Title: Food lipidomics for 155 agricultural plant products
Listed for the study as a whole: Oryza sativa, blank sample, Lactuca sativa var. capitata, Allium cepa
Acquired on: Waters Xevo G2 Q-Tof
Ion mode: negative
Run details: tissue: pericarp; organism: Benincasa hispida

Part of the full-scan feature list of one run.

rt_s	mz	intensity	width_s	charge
489	322.716	2.8e2	3	-
489	142.888	2.0e2	2	-
489	758.456	1.7e2	3	-
489	199.807	2.9e2	2	-
489	673.471	3.7e2	2	1
489	146.972	2.6e2	2	-
489	106.040	1.7e2	4	-
490	299.204	4.8e2	5	-
490	697.473	3.3e2	5	-
490	937.547	2.2e2	2	-
490	133.039	2.1e2	1	-
490	124.052	2.0e2	6	-
490	756.431	3.0e2	2	-
490	134.038	2.8e2	3	-
490	696.478	4.2e2	2	-
490	142.882	2.8e2	6	-
490	756.448	2.3e2	2	-
490	791.426	1.7e2	2	-
491	187.942	2.8e2	2	-
491	734.468	2.7e2	2	-
491	199.805	5.8e2	1	-
491	106.047	2.0e2	1	-
491	130.040	1.7e2	4	-
491	144.881	3.9e2	5	-
491	344.182	2.3e2	2	-
492	101.934	3.2e2	3	-
492	199.808	4.2e2	1	-
492	146.965	3.7e2	2	-
492	320.720	6.5e2	1	-
492	1318.017	1.8e2	2	-
493	134.896	4.9e2	2	-
493	159.978	2.4e2	2	-
493	187.944	1.8e2	3	-
493	231.933	1.8e2	2	-
493	107.028	1.8e2	1	-
493	106.042	2.9e2	2	-
494	299.199	4.3e2	4	-
494	146.969	3.0e2	4	-
494	221.843	2.7e2	6	-
495	696.463	3.0e2	3	-
